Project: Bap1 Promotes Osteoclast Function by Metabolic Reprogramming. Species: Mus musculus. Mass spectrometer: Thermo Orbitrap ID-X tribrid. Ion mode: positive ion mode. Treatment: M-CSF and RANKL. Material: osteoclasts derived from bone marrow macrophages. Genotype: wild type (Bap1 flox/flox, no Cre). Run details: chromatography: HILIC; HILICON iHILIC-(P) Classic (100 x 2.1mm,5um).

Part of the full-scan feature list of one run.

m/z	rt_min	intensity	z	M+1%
199.987	10.43	4.3e3	-	-
161.082	10.43	4.1e3	-	-
179.093	10.43	3.6e3	-	-
184.133	10.43	3.5e3	-	-
326.164	10.43	3.5e3	-	-
137.107	10.43	3.2e3	-	-
113.082	10.43	3.1e3	-	-
130.086	10.47	1.4e5	1	4
84.081	10.47	7.4e4	1	5
345.059	10.47	2.1e4	-	-
521.023	10.47	1.8e4	-	-
367.041	10.47	1.2e4	-	-
244.140	10.47	7.2e3	-	-
191.077	10.47	6.8e3	-	-
164.067	10.47	6.3e3	-	-
544.968	10.47	5.8e3	-	-
718.969	10.47	5.4e3	-	-
675.005	10.47	5.4e3	-	-
171.121	10.47	4.0e3	-	-
109.065	10.47	3.7e3	-	-
291.272	10.47	3.6e3	-	-
239.164	10.47	3.0e3	-	-
102.128	10.50	5.9e4	-	-
499.041	10.50	1.5e4	-	-
543.005	10.50	9.4e3	-	-
696.987	10.50	7.1e3	-	-
389.023	10.50	5.7e3	-	-
405.026	10.50	5.4e3	-	-
158.081	10.50	3.8e3	-	-
131.082	10.53	6.2e3	-	-
220.133	10.53	3.7e3	-	-
445.383	10.53	3.6e3	-	-
405.200	10.53	3.2e3	-	-
153.091	10.56	3.5e3	-	-
164.082	10.56	3.3e3	-	-
376.893	10.59	5.9e3	-	-
142.086	10.59	5.2e3	-	-
150.066	10.59	4.1e3	-	-
115.070	10.59	3.6e3	-	-
139.123	10.59	3.6e3	-	-
210.112	10.59	3.1e3	-	-
126.103	10.59	3.0e3	-	-
772.772	10.63	5.6e3	-	-
750.791	10.63	3.7e3	-	-
552.857	10.63	3.2e3	-	-
213.123	10.63	3.2e3	-	-
102.128	10.66	6.6e4	-	-
111.080	10.66	5.6e3	-	-
157.108	10.66	4.4e3	-	-
197.137	10.66	3.3e3	-	-
158.092	10.69	6.1e4	1	7
214.640	10.69	2.4e4	2	20
169.097	10.69	5.5e3	-	-
127.098	10.69	4.8e3	-	-
134.081	10.69	4.1e3	-	-
204.138	10.69	3.9e3	-	-
550.993	10.69	3.7e3	-	-
135.055	10.69	3.1e3	-	-
211.169	10.69	3.1e3	-	-
115.087	10.72	8.2e4	-	-
337.899	10.72	4.4e4	-	-
130.098	10.72	4.1e4	-	-
176.116	10.72	3.4e4	-	-
373.065	10.72	1.1e4	-	-
70.065	10.72	7.7e3	-	-
571.011	10.72	5.9e3	-	-
417.029	10.72	5.3e3	-	-
89.060	10.72	4.3e3	-	-
527.047	10.72	3.2e3	-	-
116.071	10.75	4.6e4	-	-
175.123	10.75	2.6e4	-	-
197.101	10.75	2.3e4	-	-
175.115	10.75	2.2e4	-	-
175.125	10.75	1.3e4	-	-
175.128	10.75	6.2e3	-	-
342.855	10.75	5.4e3	-	-
89.071	10.75	5.1e3	-	-
179.090	10.75	4.5e3	-	-
572.974	10.75	4.3e3	-	-
115.050	10.75	4.2e3	-	-
549.029	10.75	3.2e3	-	-
91.029	10.79	3.5e4	-	-
604.384	10.79	1.7e4	-	-
219.083	10.79	1.4e4	-	-
176.125	10.79	1.2e4	-	-
252.163	10.79	8.9e3	-	-
395.047	10.79	8.8e3	-	-
160.087	10.79	4.4e3	-	-
433.031	10.79	4.1e3	-	-
441.271	10.79	4.1e3	-	-
270.148	10.79	3.6e3	-	-
164.007	10.82	9.3e3	-	-
189.135	10.82	5.5e3	-	-
410.041	10.82	3.8e3	-	-
116.002	10.82	3.6e3	-	-
297.242	10.82	3.5e3	-	-
125.038	10.82	3.4e3	-	-
197.117	10.82	3.2e3	-	-
680.480	10.82	3.1e3	-	-
444.380	10.85	9.1e3	1	36
133.063	10.85	6.0e3	-	-
418.869	10.85	5.1e3	-	-
162.009	10.88	1.9e4	-	-
128.071	10.88	9.9e3	-	-
250.941	10.88	7.1e3	-	-
402.886	10.88	3.8e3	-	-
277.927	10.88	3.8e3	-	-
393.907	10.88	3.6e3	-	-
140.107	10.88	3.4e3	-	-
181.108	10.88	3.3e3	-	-
302.976	10.88	3.3e3	-	-
187.108	10.88	3.2e3	-	-
179.093	10.88	3.1e3	-	-
252.940	10.91	6.6e3	-	-
224.950	10.91	4.8e3	-	-
111.080	10.91	4.8e3	-	-
658.826	10.91	3.6e3	-	-
393.920	10.91	3.5e3	-	-
636.801	10.91	3.5e3	-	-
572.863	10.95	1.9e4	-	-
236.950	10.95	4.2e3	-	-
302.927	10.98	4.7e3	-	-
144.984	10.98	4.4e3	-	-
572.851	10.98	3.4e3	-	-
102.128	11.04	6.0e4	-	-
258.920	11.04	7.1e3	-	-
353.939	11.04	3.3e3	-	-
417.865	11.07	1.5e4	-	-
236.909	11.07	9.4e3	-	-
482.862	11.07	5.7e3	-	-
181.122	11.07	4.1e3	-	-
750.790	11.07	3.9e3	-	-
254.175	11.07	3.3e3	-	-
124.084	11.07	3.3e3	-	-
89.115	11.07	3.3e3	-	-
377.947	11.07	3.2e3	-	-
271.227	11.07	3.1e3	-	-
199.152	11.07	3.0e3	-	-
104.082	11.11	1.3e4	-	-
396.887	11.11	8.9e3	-	-
434.892	11.11	5.1e3	-	-
161.096	11.11	3.9e3	-	-
122.099	11.11	3.9e3	-	-
147.055	11.11	3.5e3	-	-
237.148	11.14	3.2e3	-	-
124.087	11.17	4.5e4	-	-
105.954	11.17	4.4e3	-	-
193.134	11.17	4.0e3	-	-
142.086	11.17	3.9e3	-	-
122.060	11.17	3.8e3	-	-
74.060	11.20	1.6e4	-	-
103.956	11.20	8.5e3	-	-
106.053	11.20	5.5e3	-	-
324.909	11.20	4.9e3	-	-
141.091	11.20	3.8e3	-	-
124.040	11.20	3.4e3	-	-
246.931	11.20	3.2e3	-	-
175.098	11.20	3.1e3	-	-
198.953	11.23	8.8e4	-	-
102.128	11.23	6.4e4	1	8
105.070	11.23	6.6e3	-	-
111.080	11.23	5.7e3	-	-
279.960	11.23	3.8e3	-	-
138.103	11.23	3.5e3	-	-
150.103	11.23	3.4e3	-	-
198.185	11.23	3.1e3	-	-
146.980	11.27	1.7e5	-	-
114.066	11.27	7.7e4	-	-
99.056	11.27	3.8e4	-	-
276.930	11.27	2.0e4	-	-
478.848	11.27	6.1e3	-	-
133.063	11.27	4.8e3	-	-
618.790	11.27	4.5e3	-	-
460.880	11.27	4.4e3	-	-
153.091	11.27	3.8e3	-	-
550.869	11.27	3.8e3	-	-
412.864	11.27	3.7e3	-	-
106.086	11.27	3.6e3	-	-
182.092	11.27	3.6e3	-	-
150.066	11.27	3.4e3	-	-
500.873	11.27	3.1e3	-	-
135.055	11.27	3.1e3	-	-
123.055	11.30	1.5e5	-	-
124.087	11.30	5.0e4	-	-
280.902	11.30	6.9e3	-	-
140.002	11.30	4.1e3	-	-
183.102	11.30	3.9e3	-	-
596.821	11.30	3.0e3	-	-
150.091	11.33	7.3e3	-	-
338.342	11.33	4.3e3	-	-
184.133	11.33	4.3e3	-	-
277.199	11.33	3.5e3	-	-
88.051	11.33	3.5e3	-	-
180.102	11.33	3.2e3	-	-
88.112	11.36	4.4e4	-	-
74.071	11.36	1.2e4	-	-
200.128	11.36	4.9e3	-	-
113.060	11.36	3.6e3	-	-
392.915	11.36	3.6e3	-	-
772.772	11.36	3.4e3	-	-
199.108	11.36	3.4e3	-	-
167.093	11.36	3.3e3	-	-
181.097	11.36	3.2e3	-	-
211.133	11.36	3.2e3	-	-
134.118	11.36	3.2e3	-	-
100.076	11.39	2.3e4	-	-
202.109	11.39	8.3e3	-	-
108.056	11.39	8.2e3	-	-
176.975	11.39	6.6e3	-	-
194.118	11.39	5.5e3	-	-
115.050	11.39	4.2e3	-	-
227.128	11.39	3.9e3	-	-
197.117	11.39	3.4e3	-	-
257.150	11.39	3.3e3	-	-
220.133	11.39	3.1e3	-	-
101.060	11.39	3.0e3	-	-
146.980	11.43	1.5e5	-	-
91.029	11.43	3.8e4	-	-
276.196	11.43	1.8e4	-	-
298.912	11.43	1.6e4	-	-
434.855	11.43	6.4e3	-	-
398.875	11.43	6.1e3	-	-
116.082	11.43	6.0e3	-	-
442.869	11.43	5.0e3	-	-
241.155	11.43	4.7e3	-	-
283.175	11.43	4.4e3	-	-
135.092	11.43	3.7e3	-	-
594.832	11.43	3.3e3	-	-
172.097	11.43	3.2e3	-	-
109.065	11.43	3.2e3	-	-
198.953	11.46	8.6e4	-	-
136.062	11.46	5.3e4	1	6
396.899	11.46	4.6e4	-	-
277.977	11.46	1.1e4	-	-
151.097	11.46	1.0e4	-	-
596.809	11.46	1.0e4	-	-
514.858	11.46	9.0e3	-	-
165.051	11.46	8.0e3	-	-
163.133	11.46	6.7e3	-	-
420.857	11.46	6.4e3	-	-
121.101	11.46	6.2e3	-	-
153.066	11.46	4.6e3	-	-
138.055	11.46	4.4e3	-	-
128.107	11.46	4.3e3	-	-
574.839	11.46	4.1e3	-	-
154.086	11.46	3.9e3	-	-
113.035	11.46	3.9e3	-	-
112.039	11.46	3.5e3	-	-
186.124	11.46	3.0e3	-	-
123.055	11.49	1.4e5	-	-
132.077	11.49	6.1e3	-	-
770.809	11.49	5.2e3	-	-
143.118	11.49	3.1e3	-	-
220.935	11.52	1.1e5	-	-
242.917	11.52	8.1e4	-	-
259.966	11.52	1.8e4	-	-
235.966	11.52	1.5e4	-	-
99.044	11.52	3.9e3	-	-
302.884	11.52	3.7e3	-	-
130.050	11.52	3.6e3	-	-
87.067	11.52	3.5e3	-	-
167.118	11.52	3.1e3	-	-
418.881	11.55	3.7e4	-	-
594.845	11.55	1.6e4	-	-
616.827	11.55	1.1e4	-	-
202.924	11.55	8.5e3	-	-
169.133	11.55	3.0e3	-	-
405.200	11.55	3.0e3	-	-
440.863	11.59	3.3e4	-	-
638.809	11.59	8.4e3	-	-
320.894	11.59	7.9e3	-	-
540.822	11.59	6.5e3	-	-
342.876	11.59	5.2e3	-	-
660.791	11.59	5.1e3	-	-
168.102	11.59	3.5e3	-	-
462.845	11.62	2.5e4	-	-
546.828	11.62	7.4e3	-	-
234.206	11.62	5.8e3	-	-
682.773	11.62	4.7e3	-	-
158.081	11.62	3.1e3	-	-
72.081	11.65	2.2e4	-	-
484.827	11.65	9.9e3	-	-
157.097	11.65	4.1e3	-	-
146.980	11.68	1.5e5	-	-
135.055	11.68	4.3e3	-	-
278.211	11.68	3.4e3	-	-
198.953	11.72	9.9e4	-	-
202.925	11.72	1.5e4	-	-
111.080	11.72	6.4e3	-	-
257.948	11.72	5.4e3	-	-
157.170	11.75	7.3e4	-	-
242.917	11.78	1.7e5	-	-
264.899	11.78	1.3e5	-	-
370.863	11.78	2.1e4	-	-
454.846	11.78	1.2e4	-	-
348.881	11.78	9.2e3	-	-
578.846	11.78	7.5e3	-	-
432.864	11.78	6.7e3	-	-
644.793	11.78	5.7e3	-	-
304.892	11.78	4.0e3	-	-
128.950	11.81	8.0e4	-	-
286.881	11.81	7.4e4	-	-
326.874	11.81	3.3e4	-	-
173.478	11.81	3.2e4	-	-
760.794	11.81	2.1e4	-	-
392.845	11.81	1.7e4	-	-
538.828	11.81	1.5e4	-	-
234.927	11.81	1.4e4	-	-
516.846	11.81	1.2e4	-	-
782.775	11.81	1.2e4	-	-
234.077	11.81	1.1e4	-	-
476.828	11.81	9.3e3	-	-
400.903	11.81	8.3e3	-	-
622.810	11.81	8.0e3	-	-
706.793	11.81	7.9e3	-	-
684.811	11.81	7.6e3	-	-
164.107	11.81	5.9e3	-	-
280.914	11.81	5.7e3	-	-
217.105	11.81	5.2e3	-	-
184.920	11.84	1.6e5	-	-
570.847	11.84	1.5e5	1	10
508.847	11.84	1.2e5	1	6
654.830	11.84	1.0e5	1	6
632.848	11.84	8.7e4	-	-
592.829	11.84	8.5e4	-	-
530.829	11.84	8.2e4	-	-
676.811	11.84	7.9e4	1	10
526.883	11.84	7.3e4	-	-
548.865	11.84	7.1e4	-	-
486.839	11.84	7.0e4	-	-
464.883	11.84	6.7e4	-	-
716.830	11.84	6.6e4	1	12
614.811	11.84	5.6e4	-	-
252.928	11.84	4.9e4	-	-
552.811	11.84	4.6e4	-	-
358.893	11.84	4.1e4	-	-
738.811	11.84	4.0e4	-	-
316.921	11.84	3.9e4	-	-
250.949	11.84	3.7e4	-	-
800.812	11.84	3.7e4	-	-
296.918	11.84	3.1e4	-	-
698.793	11.84	3.1e4	-	-
694.847	11.84	3.1e4	-	-
104.992	11.84	2.7e4	-	-
84.911	11.84	2.7e4	-	-
356.913	11.84	2.3e4	-	-
610.866	11.84	2.2e4	-	-
884.794	11.84	2.1e4	-	-
422.885	11.84	2.1e4	-	-
822.794	11.84	2.1e4	-	-
906.777	11.84	1.7e4	-	-
636.793	11.84	1.7e4	-	-
778.831	11.84	1.3e4	-	-
314.903	11.84	1.2e4	-	-
302.905	11.84	1.1e4	-	-
68.728	11.84	5.9e3	-	-
78.956	11.87	1.3e5	-	-
128.956	11.87	7.9e4	-	-
630.785	11.87	2.7e4	-	-
128.960	11.87	1.9e4	-	-
714.767	11.87	1.7e4	-	-
626.840	11.87	1.6e4	-	-
838.766	11.87	1.3e4	-	-
212.936	11.87	1.0e4	-	-
68.727	11.87	6.1e3	-	-
150.077	11.87	4.8e3	-	-
334.874	11.90	1.5e5	-	-
440.838	11.90	1.3e5	-	-
418.856	11.90	1.3e5	1	4
462.820	11.90	1.2e5	-	-
162.899	11.90	1.1e5	-	-
502.839	11.90	8.1e4	-	-
524.821	11.90	6.6e4	-	-
128.957	11.90	6.2e4	-	-
586.821	11.90	5.5e4	-	-
648.822	11.90	5.0e4	-	-
670.804	11.90	4.8e4	-	-
608.803	11.90	4.7e4	-	-
480.857	11.90	4.5e4	-	-
542.857	11.90	4.3e4	-	-
564.839	11.90	4.3e4	-	-
732.804	11.90	3.4e4	-	-
546.803	11.90	3.1e4	-	-
502.813	11.90	3.0e4	-	-
692.785	11.90	2.9e4	-	-
128.959	11.90	2.5e4	-	-
332.895	11.90	2.1e4	-	-
568.785	11.90	2.0e4	-	-
754.785	11.90	1.8e4	-	-
312.892	11.90	1.4e4	-	-
342.847	11.90	1.3e4	-	-
584.759	11.90	1.2e4	-	-
386.837	11.90	8.2e3	-	-
412.822	11.92	1.2e5	-	-
224.912	11.92	8.3e4	-	-
478.794	11.92	6.6e4	-	-
518.812	11.92	5.2e4	-	-
540.795	11.92	4.6e4	-	-
686.777	11.92	3.9e4	-	-
602.795	11.92	3.8e4	-	-
